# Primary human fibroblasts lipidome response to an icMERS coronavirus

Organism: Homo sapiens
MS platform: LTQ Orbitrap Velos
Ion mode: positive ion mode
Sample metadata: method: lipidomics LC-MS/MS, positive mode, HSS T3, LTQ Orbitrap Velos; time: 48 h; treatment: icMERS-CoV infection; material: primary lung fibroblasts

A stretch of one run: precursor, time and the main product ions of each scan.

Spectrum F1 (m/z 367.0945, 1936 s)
97.1352;7%, 111.0550;6%, 123.0616;9%, 165.1755;6%, 282.2933;8%, 307.2043;19%, 309.0210;67%, 311.2912;9%, 321.2899;8%, 325.2536;6%, 339.3079;10%, 340.0627;20%, 348.2596;6%, 349.3722;100%

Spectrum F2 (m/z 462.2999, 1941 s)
120.9821;8%, 137.0012;34%, 138.9930;14%, 162.0092;91%, 163.0044;27%, 178.0278;100%, 179.0357;58%, 179.9960;2%

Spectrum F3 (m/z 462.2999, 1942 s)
120.9657;4%, 136.9478;18%, 161.9707;39%, 163.0099;3%, 177.9827;100%, 179.0100;16%, 319.2594;4%, 445.2738;18%

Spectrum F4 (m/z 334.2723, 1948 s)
140.0137;18%, 151.0379;19%, 180.1765;29%, 202.2166;17%, 203.2253;21%, 222.2609;17%, 234.1342;17%, 278.2490;23%, 288.3044;66%, 289.1393;16%, 299.2222;35%, 316.3671;100%, 319.7519;46%, 334.2754;70%

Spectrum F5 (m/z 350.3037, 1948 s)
320.2929;100%, 350.3061;79%

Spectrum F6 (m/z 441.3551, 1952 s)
283.2972;4%, 299.2619;4%, 311.2549;4%, 315.2373;3%, 339.2780;10%, 355.3759;6%, 357.3165;3%, 367.3471;4%, 381.3867;3%, 382.3754;8%, 385.2918;100%, 395.4395;4%, 423.3941;20%, 424.4991;12%

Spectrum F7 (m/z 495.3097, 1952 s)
107.0529;5%, 125.8626;5%, 129.1588;4%, 131.9482;4%, 135.0529;5%, 215.1530;6%, 227.2188;6%, 257.1529;13%, 268.2993;8%, 327.0775;26%, 354.7476;5%, 383.1390;36%, 439.2055;23%, 495.3083;100%

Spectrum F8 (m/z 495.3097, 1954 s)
261.2574;6%, 321.1927;8%, 379.3051;7%, 413.3638;23%, 435.4471;10%, 437.3779;23%, 439.2950;100%, 447.4521;9%, 451.4427;7%, 453.3417;7%, 463.5517;7%, 476.6892;19%, 477.4712;88%, 478.4217;15%

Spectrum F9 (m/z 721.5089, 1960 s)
164.0046;5%, 171.0961;5%, 184.0740;100%, 185.0769;9%, 238.0042;5%, 254.0550;5%, 329.2423;19%, 330.2476;19%, 416.1105;5%, 442.8541;5%, 586.3909;5%, 675.4470;5%, 714.0280;4%

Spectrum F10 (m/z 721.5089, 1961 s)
184.0796;32%, 253.2578;12%, 414.8663;40%, 495.5637;15%, 517.3715;13%, 597.7179;18%, 606.7477;14%, 636.6110;100%, 658.6168;12%, 663.7122;22%, 686.4094;31%, 703.6188;27%, 704.7643;16%, 705.8219;22%

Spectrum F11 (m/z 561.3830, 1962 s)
361.3620;19%, 381.4434;48%, 441.3809;24%, 487.4477;19%, 489.3334;26%, 501.5375;66%, 502.4224;24%, 503.5063;43%, 516.4818;43%, 519.3748;22%, 525.3640;29%, 542.9776;18%, 543.5864;100%, 544.6361;44%

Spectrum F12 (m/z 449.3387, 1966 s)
307.3237;9%, 361.3895;7%, 389.4723;36%, 391.4009;13%, 393.1212;12%, 403.4069;7%, 404.3112;7%, 405.3419;7%, 408.3149;9%, 430.8784;14%, 431.5262;100%, 432.3099;9%, 433.3967;6%, 449.3357;15%

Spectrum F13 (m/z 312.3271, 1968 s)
128.9541;1%, 253.8910;3%, 312.3268;100%

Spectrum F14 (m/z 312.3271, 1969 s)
150.0654;9%, 154.0345;9%, 201.0459;23%, 227.2687;10%, 234.1039;13%, 252.2901;6%, 254.2229;6%, 256.2220;8%, 257.1577;66%, 267.2615;13%, 276.2751;20%, 277.3087;10%, 294.3586;100%, 295.2828;30%

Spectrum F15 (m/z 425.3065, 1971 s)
219.1852;4%, 233.1201;5%, 267.2408;8%, 313.2394;10%, 341.3095;29%, 365.2939;7%, 367.4025;7%, 369.2125;100%, 381.4177;10%, 389.3980;4%, 397.4026;4%, 406.3708;5%, 407.4292;35%, 408.3636;17%

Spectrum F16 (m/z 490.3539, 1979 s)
151.0734;10%, 329.2632;8%, 390.4053;3%, 391.2800;4%, 403.3185;2%, 405.2570;6%, 431.2922;2%, 444.3940;3%, 447.2772;2%, 454.4487;2%, 455.3810;16%, 472.4300;30%, 473.3427;100%

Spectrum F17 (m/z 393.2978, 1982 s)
113.1305;14%, 114.0756;12%, 149.0692;37%, 149.9641;31%, 150.9833;21%, 165.1207;8%, 191.0816;11%, 263.1439;11%, 279.1905;8%, 280.2507;30%, 281.1457;66%, 357.3174;13%, 375.4523;100%, 376.3819;32%

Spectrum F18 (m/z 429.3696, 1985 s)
297.3292;12%, 303.2465;12%, 310.3633;8%, 318.9762;54%, 341.0869;100%, 342.1312;13%, 359.1078;12%, 369.3736;11%, 370.7917;12%, 373.3321;15%, 393.4055;8%, 402.1337;10%, 410.8368;9%, 412.4814;12%

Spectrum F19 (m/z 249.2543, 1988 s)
118.0656;36%, 132.0065;100%, 132.8886;3%, 151.1720;5%, 161.1260;5%, 175.1015;6%, 176.1576;8%, 189.1901;3%, 193.1164;2%, 231.1729;12%, 232.1400;7%

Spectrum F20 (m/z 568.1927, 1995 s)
371.2265;58%, 448.4795;5%, 493.5575;7%, 506.8429;5%, 507.7042;10%, 508.4960;13%, 510.4104;7%, 514.7145;15%, 519.1398;100%, 523.0464;5%, 533.3338;13%, 549.7930;14%, 550.5026;29%, 551.5333;49%

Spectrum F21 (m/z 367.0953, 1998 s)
122.9808;7%, 167.1323;6%, 213.2279;5%, 279.3174;9%, 293.2897;9%, 307.2542;9%, 309.0666;50%, 310.3357;7%, 311.2394;5%, 321.3876;9%, 331.4057;14%, 340.2153;11%, 349.3563;100%, 350.4262;7%

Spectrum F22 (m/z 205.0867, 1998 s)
121.1009;34%, 149.1330;28%, 162.9294;96%, 164.9209;75%, 187.9249;100%

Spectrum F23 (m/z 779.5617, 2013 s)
339.3121;18%, 546.4704;12%, 551.2567;15%, 654.7876;18%, 655.8163;100%, 687.4643;12%, 695.3779;12%, 721.0923;31%, 721.8775;34%, 734.7702;13%, 755.9008;13%, 758.6808;47%, 761.6066;31%, 764.1224;14%

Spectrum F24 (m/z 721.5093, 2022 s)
184.0658;83%, 185.1508;15%, 597.7101;23%, 606.8611;25%, 618.2019;18%, 636.2895;100%, 638.6255;22%, 661.5485;30%, 663.5551;35%, 685.1065;15%, 694.5265;19%, 702.9180;17%, 704.1420;66%, 705.0240;19%

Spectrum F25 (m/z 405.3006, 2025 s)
85.0733;26%, 99.0136;39%, 112.9684;61%, 127.0530;54%, 140.9838;30%, 148.9846;25%, 247.0850;50%, 261.1512;42%, 275.2295;50%, 289.1382;27%, 307.2902;21%, 345.1920;20%, 387.2778;100%, 388.3370;19%

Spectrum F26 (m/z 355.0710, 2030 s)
108.9032;14%, 173.1743;15%, 266.9422;100%, 268.9745;12%, 284.9380;84%, 295.2629;9%, 297.1303;9%, 299.2579;18%, 309.3459;21%, 313.0491;21%, 318.3794;22%, 319.3903;25%, 325.2787;14%, 337.3065;94%

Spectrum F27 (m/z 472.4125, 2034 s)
283.3395;19%, 305.3320;16%, 393.4628;18%, 412.3390;44%, 413.3514;34%, 414.4882;17%, 415.4012;24%, 416.3813;35%, 417.4163;50%, 427.5125;33%, 428.5167;25%, 429.6871;26%, 454.3587;70%, 455.4198;100%

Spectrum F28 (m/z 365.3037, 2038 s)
109.0496;8%, 111.1015;6%, 123.0699;10%, 163.2071;8%, 194.9203;8%, 211.1763;6%, 225.2198;6%, 267.3065;7%, 305.3078;9%, 307.2995;14%, 309.3083;7%, 319.3643;9%, 333.3345;10%, 347.3651;100%

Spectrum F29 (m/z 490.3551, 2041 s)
329.2015;13%, 371.3087;3%, 400.9742;3%, 413.8402;3%, 427.4973;6%, 430.2160;6%, 431.3675;3%, 434.4218;4%, 445.4509;3%, 455.3575;19%, 472.4137;39%, 473.3119;100%, 481.7208;8%, 483.2336;3%

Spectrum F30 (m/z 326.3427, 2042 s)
98.9845;1%, 124.8488;1%, 128.9537;1%, 153.0696;1%, 164.9220;1%, 187.8150;1%, 215.0713;1%, 229.1007;1%, 233.0365;2%, 251.0471;1%, 261.2388;1%, 319.1233;1%, 326.3426;100%

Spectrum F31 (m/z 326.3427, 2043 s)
237.1669;5%, 239.2265;12%, 243.2321;6%, 251.0541;100%, 259.2340;12%, 267.1863;17%, 270.7130;12%, 281.1506;7%, 285.9487;5%, 292.1432;8%, 299.3295;5%, 309.2673;34%, 310.1975;6%, 318.2635;7%

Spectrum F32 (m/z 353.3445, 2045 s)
95.0206;6%, 109.0896;8%, 123.1024;10%, 125.0492;9%, 137.1123;6%, 149.1416;9%, 151.2002;8%, 165.0853;7%, 191.1091;8%, 240.2008;5%, 265.2995;6%, 307.3811;10%, 317.3287;38%, 335.3607;100%

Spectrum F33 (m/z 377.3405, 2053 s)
99.9035;2%, 109.1014;3%, 123.1169;6%, 128.9538;6%, 139.1164;2%, 157.8094;2%, 174.0824;2%, 200.0653;2%, 235.0092;3%, 245.7652;3%, 273.9745;3%, 283.9236;2%, 338.0559;3%, 377.3397;100%

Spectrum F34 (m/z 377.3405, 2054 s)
149.1172;8%, 191.0632;7%, 221.2317;11%, 251.2742;18%, 293.0739;13%, 297.2782;7%, 307.2959;9%, 317.2644;8%, 318.2105;6%, 319.2804;36%, 321.3825;18%, 342.3239;6%, 359.3713;100%, 360.3683;13%

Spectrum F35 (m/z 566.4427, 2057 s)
368.6927;4%, 369.3429;100%, 450.4356;3%, 481.1626;3%, 493.4644;3%, 503.4879;3%, 506.6150;7%, 507.3801;3%, 508.4507;5%, 521.5486;3%, 531.4980;10%, 548.5595;17%, 549.5344;12%, 550.1710;3%

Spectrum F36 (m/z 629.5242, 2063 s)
363.2753;2%, 431.3377;18%, 461.3360;2%, 475.4010;8%, 487.4005;2%, 500.4083;1%, 517.3986;33%, 543.4626;7%, 557.4783;1%, 614.5007;2%, 629.5242;100%

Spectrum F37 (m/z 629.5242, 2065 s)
364.3321;4%, 431.4277;24%, 461.3914;7%, 475.4919;7%, 487.4764;10%, 500.5869;2%, 517.4893;100%, 518.5106;4%, 543.5356;19%, 599.6611;2%

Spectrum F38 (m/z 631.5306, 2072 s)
431.3375;4%, 432.3403;9%, 433.3439;5%, 475.4001;3%, 476.4038;8%, 477.4055;4%, 517.3979;2%, 518.4016;17%, 519.4042;16%, 544.4678;3%, 545.4692;4%, 558.4813;1%, 616.5063;1%, 631.5306;100%

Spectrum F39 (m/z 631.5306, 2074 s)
431.3369;10%, 432.3417;23%, 433.4394;14%, 462.4000;5%, 475.4321;5%, 476.4632;15%, 477.4044;6%, 488.4825;6%, 489.4461;8%, 517.4443;16%, 518.4585;100%, 519.4351;98%, 544.5288;15%, 545.4760;13%

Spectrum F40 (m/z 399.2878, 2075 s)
99.0810;5%, 111.0432;6%, 143.0100;8%, 199.0737;40%, 234.0498;5%, 273.7515;4%, 296.2949;8%, 299.1653;6%, 381.3181;10%, 399.2883;100%

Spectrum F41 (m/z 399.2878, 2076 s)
193.1506;2%, 199.0487;13%, 255.2164;10%, 269.2281;2%, 273.2823;3%, 299.1629;100%, 307.3497;3%, 339.3397;8%, 341.0621;2%, 343.3420;2%, 357.2307;2%, 363.3387;2%, 381.4613;38%, 382.4226;3%

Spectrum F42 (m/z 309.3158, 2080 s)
81.0481;11%, 82.9481;7%, 95.0589;12%, 109.1301;16%, 111.1116;7%, 122.9839;21%, 125.1523;12%, 211.2226;7%, 233.2419;10%, 251.2147;13%, 253.1853;7%, 265.0980;8%, 273.2718;12%, 291.3467;100%

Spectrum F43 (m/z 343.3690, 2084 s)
137.0186;16%, 143.0360;16%, 151.1646;16%, 157.0458;12%, 171.1521;10%, 211.1160;12%, 225.1232;10%, 240.2880;100%, 243.1085;35%, 283.1602;10%, 285.9287;10%, 301.3202;20%, 325.3558;71%, 326.1718;15%

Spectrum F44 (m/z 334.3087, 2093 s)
124.9633;13%, 133.1373;8%, 138.9321;12%, 157.0230;19%, 193.1578;25%, 202.2118;30%, 206.2247;19%, 233.0781;15%, 278.1205;14%, 281.1653;11%, 292.3492;17%, 302.2100;9%, 316.2932;100%, 317.3207;44%

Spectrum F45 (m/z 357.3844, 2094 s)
104.1002;5%, 127.1392;6%, 163.1909;9%, 269.1952;9%, 285.3017;5%, 286.2897;8%, 287.2812;7%, 298.3391;6%, 301.2242;8%, 312.3699;66%, 313.1145;5%, 325.2504;6%, 339.3610;48%, 340.3582;100%

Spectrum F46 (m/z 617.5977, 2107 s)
320.3699;43%, 352.3062;18%, 461.4926;17%, 475.5338;19%, 532.3246;25%, 555.7115;19%, 557.7244;47%, 558.7131;16%, 575.6348;17%, 581.6313;24%, 599.5745;100%, 600.5524;42%, 609.8832;29%, 611.8100;24%

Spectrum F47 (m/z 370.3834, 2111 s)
109.0670;3%, 123.0869;2%, 233.2964;2%, 234.2092;2%, 244.2425;2%, 258.3188;2%, 296.3465;6%, 317.3730;3%, 324.3831;5%, 334.3932;5%, 335.3535;25%, 352.3933;100%, 353.3122;26%, 355.1353;3%

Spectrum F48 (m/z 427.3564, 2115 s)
110.9854;15%, 128.9944;19%, 185.0993;13%, 203.1219;5%, 269.1537;100%, 287.2346;17%, 315.2765;20%, 324.2615;6%, 367.4084;15%, 369.3012;9%, 371.2783;31%, 381.3525;7%, 409.4500;63%, 410.4702;14%

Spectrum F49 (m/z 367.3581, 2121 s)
95.0855;12%, 97.1011;12%, 109.1013;30%, 111.1168;12%, 121.1016;7%, 123.1170;16%, 125.0964;11%, 137.1328;10%, 149.1330;17%, 151.1486;9%, 191.1805;8%, 331.3371;8%, 349.3460;10%, 367.3550;100%

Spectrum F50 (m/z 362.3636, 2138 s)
128.0203;17%, 138.8462;14%, 175.1445;18%, 195.0905;17%, 270.9582;18%, 287.3263;25%, 302.9583;27%, 304.2546;19%, 317.3842;17%, 318.2962;57%, 321.0129;12%, 335.3018;19%, 344.3804;100%, 345.3398;91%

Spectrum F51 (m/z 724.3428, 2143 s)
364.4165;42%, 389.3375;29%, 454.1550;37%, 599.5740;33%, 600.6000;65%, 626.5488;33%, 639.3994;46%, 663.5727;27%, 664.6929;38%, 665.6085;50%, 666.6618;35%, 692.5283;22%, 706.6332;100%, 707.5015;50%

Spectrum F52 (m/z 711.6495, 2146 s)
341.1255;22%, 367.2271;38%, 587.5974;34%, 588.5777;28%, 613.6926;45%, 627.4227;25%, 652.4433;100%, 653.6454;40%, 654.3920;24%, 666.4634;34%, 667.4730;24%, 669.5842;35%, 673.6725;28%, 693.6123;67%

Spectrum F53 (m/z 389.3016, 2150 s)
109.0256;11%, 123.1079;7%, 137.0857;15%, 165.0894;8%, 231.1566;12%, 269.2132;17%, 277.2085;7%, 305.1718;8%, 333.3789;17%, 343.4209;9%, 353.3874;18%, 371.4467;100%, 372.2975;18%, 387.4019;11%

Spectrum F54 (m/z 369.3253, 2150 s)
97.0818;1%, 128.9533;2%, 194.0036;1%, 199.1870;1%, 224.1856;1%, 226.1290;1%, 309.8684;1%, 324.3263;2%, 327.0800;3%, 342.3936;1%, 351.3450;3%, 369.3244;100%

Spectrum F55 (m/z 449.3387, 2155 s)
165.0802;9%, 191.1085;6%, 349.3240;9%, 367.4365;6%, 376.2209;6%, 389.3299;46%, 390.4434;8%, 393.2525;10%, 403.2497;6%, 404.2190;12%, 413.3074;7%, 421.7097;6%, 431.4365;100%, 432.3926;14%

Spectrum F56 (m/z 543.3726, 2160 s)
292.1928;7%, 353.3280;9%, 371.3070;8%, 459.4951;17%, 467.7440;8%, 482.5001;8%, 483.3978;32%, 485.5059;16%, 496.4147;31%, 498.4261;14%, 507.4890;12%, 508.5140;35%, 525.5018;72%, 526.5046;100%

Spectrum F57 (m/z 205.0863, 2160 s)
95.0935;35%, 100.0664;35%, 120.8342;47%, 146.8670;47%, 149.1322;61%, 162.9295;92%, 164.9206;65%, 187.9249;100%

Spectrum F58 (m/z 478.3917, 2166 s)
301.3514;12%, 349.1917;24%, 367.3965;18%, 391.2972;18%, 393.4136;13%, 418.2053;12%, 419.4048;30%, 433.4133;16%, 443.5201;33%, 446.4794;18%, 459.5583;25%, 460.5264;100%, 461.4609;44%, 469.0274;13%

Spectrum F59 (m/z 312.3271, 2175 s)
74.0895;11%, 180.1828;12%, 186.2175;8%, 201.2433;10%, 210.1794;15%, 228.9948;10%, 239.2901;8%, 240.2069;10%, 253.9961;12%, 257.2341;15%, 271.1664;11%, 285.2845;10%, 294.3264;100%, 295.2363;36%

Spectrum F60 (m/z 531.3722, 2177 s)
367.4044;16%, 447.4196;19%, 457.4808;15%, 471.2855;34%, 473.8808;17%, 475.5145;32%, 486.4920;33%, 487.6858;15%, 495.5378;38%, 496.6595;41%, 509.8605;15%, 512.9012;52%, 513.5836;100%, 514.4093;20%

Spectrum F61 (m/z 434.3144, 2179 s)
235.1872;19%, 311.2404;54%, 320.9525;12%, 322.9700;29%, 339.2179;13%, 349.0583;15%, 350.0578;10%, 375.3700;11%, 376.2903;16%, 378.3031;14%, 389.2672;20%, 398.4814;16%, 416.3453;100%, 417.4218;39%

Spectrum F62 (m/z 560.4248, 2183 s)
413.1705;20%, 428.7903;11%, 472.7353;20%, 473.3388;100%, 475.1826;18%, 500.1805;21%, 501.4867;58%, 502.7662;11%, 515.3367;32%, 525.2089;12%, 541.7952;23%, 542.6562;66%, 543.4615;64%, 552.0865;27%

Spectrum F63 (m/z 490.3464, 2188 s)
371.3484;11%, 395.1723;21%, 401.3220;7%, 402.3487;7%, 405.4322;12%, 430.4022;12%, 431.9001;14%, 433.4743;8%, 444.6970;8%, 445.4376;9%, 455.2420;18%, 472.5004;88%, 473.4627;100%, 482.1560;20%

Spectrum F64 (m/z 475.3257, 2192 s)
306.1337;3%, 307.1355;3%, 361.1925;12%, 362.1970;62%, 363.1998;100%, 418.2599;28%, 419.2628;94%, 475.3255;26%

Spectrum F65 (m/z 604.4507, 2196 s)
131.9985;100%, 432.6728;5%, 441.4389;4%, 472.3788;4%, 473.4202;22%, 519.4069;5%, 541.6373;4%, 543.8568;7%, 544.5281;6%, 559.6022;4%, 561.2143;4%, 569.6127;11%, 586.6411;28%, 587.5418;22%

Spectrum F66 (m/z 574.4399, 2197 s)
241.2774;18%, 301.2871;19%, 473.3474;35%, 474.5038;17%, 475.4819;24%, 489.8011;24%, 514.2462;35%, 516.5336;58%, 531.1934;23%, 539.4642;44%, 555.6705;50%, 556.6169;100%, 557.5699;92%, 565.8831;39%

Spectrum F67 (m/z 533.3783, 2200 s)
179.1386;2%, 387.3063;3%, 418.3414;2%, 433.5265;4%, 448.7849;3%, 459.5141;10%, 473.4838;100%, 474.4409;32%, 475.4346;4%, 477.4056;4%, 491.3211;4%, 515.5687;44%, 516.6037;9%, 525.0268;15%

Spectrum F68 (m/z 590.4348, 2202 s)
166.0987;4%, 312.3074;6%, 323.7678;4%, 394.2827;16%, 395.2438;18%, 396.2701;13%, 505.2833;11%, 509.3086;10%, 532.6042;7%, 537.5250;4%, 547.0430;8%, 554.5801;9%, 572.6738;20%, 573.5294;100%

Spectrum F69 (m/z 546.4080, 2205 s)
398.4451;5%, 420.3608;7%, 425.3648;5%, 461.1599;13%, 473.3921;72%, 486.4537;25%, 499.0837;5%, 500.5003;18%, 502.9344;5%, 510.7232;6%, 511.4489;5%, 527.7871;21%, 528.5311;23%, 529.5523;100%

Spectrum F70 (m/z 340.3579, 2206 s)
88.1164;20%, 95.1297;16%, 140.1494;6%, 179.2015;6%, 197.0624;10%, 223.1978;5%, 267.3253;12%, 279.1968;8%, 296.3652;100%, 298.2531;6%, 304.3471;11%, 305.1383;10%, 323.2970;15%, 323.9759;9%

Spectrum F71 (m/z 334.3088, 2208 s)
99.0061;18%, 124.0640;43%, 133.0239;27%, 151.1806;59%, 157.1235;16%, 203.2062;100%, 224.0648;39%, 264.2728;24%, 274.0069;15%, 275.2595;23%, 277.1658;13%, 278.3471;21%, 280.3499;22%, 316.2047;38%

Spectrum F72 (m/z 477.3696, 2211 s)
207.2086;8%, 300.2759;8%, 313.3801;7%, 343.3395;7%, 417.3328;13%, 418.4810;8%, 419.4292;10%, 421.3353;29%, 431.7995;12%, 433.5007;6%, 441.5328;10%, 459.4727;100%, 460.3900;57%, 468.9625;15%

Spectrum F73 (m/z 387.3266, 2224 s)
173.1619;9%, 201.1061;100%, 202.1711;6%, 219.2081;5%, 233.2367;3%, 243.2560;4%, 294.7541;3%, 326.6781;3%, 327.3970;6%, 329.3012;5%, 331.2310;5%, 341.3385;4%, 369.2639;34%, 370.3627;3%

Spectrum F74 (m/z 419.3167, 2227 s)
71.0869;10%, 85.0602;28%, 99.0790;3%, 113.0267;9%, 127.0181;82%, 141.1337;8%, 149.0060;8%, 261.1510;11%, 275.1046;100%, 279.1803;10%, 289.2310;8%, 293.1279;48%, 307.2346;3%, 401.3365;8%

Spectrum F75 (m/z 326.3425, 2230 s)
112.1227;7%, 132.1625;8%, 175.0593;10%, 241.1318;13%, 251.1205;100%, 252.2546;12%, 266.2437;13%, 267.2409;12%, 269.2789;10%, 282.3417;7%, 285.0369;9%, 308.3146;77%, 309.3440;14%, 318.3719;12%

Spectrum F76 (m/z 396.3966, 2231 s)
97.0707;7%, 125.0288;6%, 130.0653;12%, 267.2640;7%, 282.2486;15%, 284.2939;10%, 334.6500;5%, 337.3597;8%, 340.3900;8%, 350.4322;10%, 368.4499;10%, 378.4090;100%, 379.2469;38%, 387.3293;5%

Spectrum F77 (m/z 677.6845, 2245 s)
322.3567;5%, 338.3910;51%, 339.4014;100%, 340.3639;47%, 436.3489;3%

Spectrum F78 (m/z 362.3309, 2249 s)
122.1538;57%, 135.0341;32%, 153.1621;39%, 176.1382;100%, 225.1876;66%, 246.1471;31%, 251.0650;50%, 259.3093;77%, 304.3618;51%, 317.1650;70%, 325.0533;43%, 334.2339;45%, 343.4271;60%, 357.2723;31%

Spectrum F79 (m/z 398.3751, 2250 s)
86.0416;11%, 128.0461;51%, 195.2093;8%, 199.0913;17%, 260.2026;9%, 299.3014;81%, 310.3820;12%, 338.4052;83%, 353.3416;11%, 362.8585;12%, 370.4417;10%, 380.4028;100%, 381.3454;69%, 389.9121;8%

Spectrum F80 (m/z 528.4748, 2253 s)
213.0863;8%, 300.0125;14%, 383.9431;9%, 413.2783;8%, 441.4223;11%, 468.3828;14%, 470.5355;21%, 472.4463;17%, 500.4148;13%, 501.3584;10%, 510.4178;73%, 511.4687;100%, 519.5188;18%, 522.5009;13%

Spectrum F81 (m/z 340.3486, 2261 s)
199.1516;2%, 242.2129;3%, 255.2937;3%, 256.3157;3%, 270.2923;2%, 303.3173;4%, 304.3154;12%, 305.3263;45%, 322.3706;17%, 323.3430;100%

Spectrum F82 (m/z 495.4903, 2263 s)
109.1017;6%, 155.8979;5%, 157.8975;100%, 192.8587;3%, 208.1695;11%, 212.1079;4%, 226.1806;7%, 238.9828;3%, 253.8884;4%, 281.8991;4%, 287.9157;3%, 383.1401;7%, 439.2028;14%, 448.1987;4%

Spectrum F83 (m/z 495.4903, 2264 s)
110.9973;8%, 155.0550;12%, 208.1660;15%, 341.3674;10%, 360.3797;16%, 409.4926;14%, 437.4194;14%, 439.3192;65%, 440.3341;8%, 451.2872;12%, 463.4938;25%, 477.3801;100%, 478.4904;96%, 479.5828;12%

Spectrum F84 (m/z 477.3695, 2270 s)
151.0964;4%, 155.1469;5%, 220.2491;4%, 300.3145;5%, 343.3136;4%, 390.2724;5%, 393.2727;7%, 417.3334;11%, 421.4050;14%, 433.3348;6%, 434.3786;4%, 459.4148;100%, 460.4633;34%, 468.6824;25%

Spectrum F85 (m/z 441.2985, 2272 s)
175.0071;10%, 251.1582;12%, 278.9881;12%, 283.2341;15%, 301.1849;12%, 315.2603;47%, 329.2650;28%, 341.3101;10%, 381.3124;39%, 385.3139;30%, 399.3757;22%, 405.4214;25%, 423.3652;100%, 424.3452;39%

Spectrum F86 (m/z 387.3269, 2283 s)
135.0245;4%, 147.0589;5%, 171.1829;4%, 173.0969;10%, 201.0852;100%, 202.1452;5%, 219.1397;10%, 261.2872;5%, 269.3116;6%, 313.3466;6%, 331.2133;5%, 368.7708;4%, 369.4247;54%, 370.4211;9%

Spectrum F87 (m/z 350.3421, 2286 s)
110.1355;79%, 125.1471;58%, 138.1507;65%, 153.0433;56%, 168.2005;66%, 238.1912;64%, 257.1721;53%, 276.2859;66%, 291.2020;90%, 304.2598;70%, 306.2003;88%, 329.7519;69%, 331.6819;67%, 333.3686;100%

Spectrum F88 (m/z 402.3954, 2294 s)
97.1239;18%, 109.1281;11%, 111.0941;10%, 115.0040;100%, 123.1229;10%, 163.1877;13%, 175.0861;18%, 233.1501;8%, 235.1028;8%, 289.3118;9%, 313.3667;11%, 360.4300;12%, 385.4034;34%, 394.1429;14%

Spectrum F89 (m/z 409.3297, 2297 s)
109.0301;8%, 111.1273;6%, 123.0730;7%, 137.0915;6%, 139.1475;6%, 151.1921;15%, 233.2932;5%, 293.2884;6%, 297.1845;7%, 349.3273;20%, 351.1372;6%, 353.3580;9%, 391.4015;100%, 392.4684;7%

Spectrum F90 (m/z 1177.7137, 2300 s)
724.5578;3%, 884.6079;13%, 885.6111;41%, 886.6144;100%, 1133.7185;10%, 1177.7112;7%

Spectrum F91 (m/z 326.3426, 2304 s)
103.0488;10%, 175.0094;23%, 183.1433;21%, 235.2227;15%, 251.0364;88%, 264.1874;11%, 266.2146;40%, 268.3304;26%, 282.2496;8%, 290.2937;20%, 298.3520;9%, 308.3178;100%, 309.2750;42%, 318.3070;9%
